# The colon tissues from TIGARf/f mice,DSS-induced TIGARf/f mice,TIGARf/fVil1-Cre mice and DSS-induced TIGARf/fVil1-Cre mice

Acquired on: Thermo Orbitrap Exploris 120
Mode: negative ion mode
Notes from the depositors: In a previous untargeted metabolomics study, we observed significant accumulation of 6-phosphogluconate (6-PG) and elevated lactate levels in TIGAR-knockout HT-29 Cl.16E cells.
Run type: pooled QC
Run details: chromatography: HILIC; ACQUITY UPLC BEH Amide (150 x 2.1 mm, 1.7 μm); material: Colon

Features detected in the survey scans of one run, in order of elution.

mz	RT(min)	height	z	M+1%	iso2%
154.875	3.28	1.5e5	-	-	-
311.223	3.28	1.4e5	-	-	-
161.914	3.28	1.3e5	-	-	-
806.018	3.28	1.3e5	-	-	-
286.950	3.28	1.2e5	-	-	-
509.989	3.28	1.1e5	-	-	-
364.999	3.29	1.0e6	-	-	-
278.959	3.29	9.7e5	-	-	-
296.885	3.29	9.5e5	-	-	-
300.880	3.29	8.7e5	-	-	-
201.848	3.29	8.6e5	-	-	-
421.934	3.29	7.5e5	-	-	-
217.878	3.29	7.5e5	-	-	-
327.044	3.29	7.3e5	-	-	-
546.989	3.29	6.7e5	1	45	49
403.010	3.29	6.6e5	-	-	-
318.908	3.29	6.5e5	-	-	-
326.957	3.29	5.3e5	-	-	-
323.982	3.29	5.2e5	-	-	-
425.012	3.29	5.1e5	-	-	-
255.912	3.29	5.0e5	-	-	-
529.016	3.29	5.0e5	-	-	-
134.895	3.29	4.9e5	-	-	-
222.974	3.29	4.7e5	-	-	-
620.010	3.29	4.7e5	-	-	-
427.986	3.29	4.6e5	-	-	-
721.041	3.29	4.6e5	-	-	-
422.932	3.29	4.4e5	-	-	-
220.985	3.29	4.4e5	-	-	-
344.929	3.29	4.3e5	-	-	-
280.954	3.29	4.0e5	-	-	-
254.915	3.29	3.9e5	-	-	-
96.020	3.29	3.7e5	-	-	-
715.026	3.29	3.5e5	-	-	-
305.031	3.29	3.5e5	-	-	-
263.970	3.29	3.4e5	-	-	-
442.984	3.29	3.4e5	-	-	-
281.934	3.29	3.3e5	-	-	-
153.982	3.29	3.2e5	-	-	-
613.994	3.29	3.0e5	-	-	-
260.908	3.29	3.0e5	-	-	-
296.963	3.29	3.0e5	-	-	-
164.018	3.29	2.9e5	-	-	-
317.910	3.29	2.8e5	-	-	-
431.028	3.29	2.7e5	-	-	-
295.883	3.29	2.7e5	-	-	-
476.278	3.29	2.7e5	1	31	-
551.007	3.29	2.6e5	-	-	-
302.877	3.29	2.6e5	-	-	-
256.911	3.29	2.6e5	-	-	-
677.076	3.29	2.5e5	-	-	-
518.981	3.29	2.4e5	-	-	-
420.983	3.29	2.3e5	-	-	-
310.979	3.29	2.2e5	-	-	-
635.985	3.29	2.2e5	-	-	-
284.953	3.29	2.2e5	-	-	-
737.015	3.29	2.2e5	-	-	-
426.930	3.29	2.1e5	-	-	-
161.867	3.29	2.0e5	-	-	-
424.934	3.29	2.0e5	-	-	-
406.984	3.29	2.0e5	-	-	-
257.909	3.29	1.9e5	-	-	-
468.129	3.29	1.9e5	-	-	-
212.786	3.29	1.9e5	-	-	-
485.014	3.29	1.9e5	-	-	-
226.869	3.29	1.9e5	-	-	-
387.032	3.29	1.8e5	-	-	-
125.892	3.29	1.8e5	-	-	-
164.015	3.29	1.7e5	-	-	-
292.888	3.29	1.7e5	-	-	-
513.032	3.29	1.6e5	-	-	-
136.892	3.29	1.6e5	-	-	-
282.931	3.29	1.6e5	-	-	-
512.964	3.29	1.6e5	-	-	-
346.924	3.29	1.5e5	-	-	-
283.929	3.29	1.5e5	-	-	-
338.980	3.29	1.5e5	-	-	-
267.938	3.29	1.4e5	-	-	-
345.927	3.29	1.4e5	-	-	-
213.883	3.29	1.4e5	-	-	-
159.871	3.29	1.3e5	-	-	-
704.988	3.29	1.2e5	-	-	-
366.996	3.29	1.2e5	-	-	-
243.018	3.29	1.2e5	-	-	-
491.034	3.29	1.1e5	-	-	-
592.992	3.29	1.1e5	-	-	-
698.971	3.29	1.1e5	-	-	-
589.017	3.29	1.1e5	-	-	-
485.945	3.29	1.1e5	-	-	-
262.943	3.29	1.0e5	-	-	-
144.866	3.30	5.9e5	-	-	-
216.781	3.30	3.1e5	-	-	-
641.091	3.30	2.5e5	-	-	-
405.985	3.30	1.8e5	-	-	-
308.983	3.30	1.7e5	-	-	-
290.892	3.30	1.7e5	-	-	-
409.027	3.30	1.6e5	-	-	-
327.025	3.30	1.6e5	-	-	-
241.802	3.30	1.6e5	-	-	-
491.962	3.30	1.5e5	-	-	-
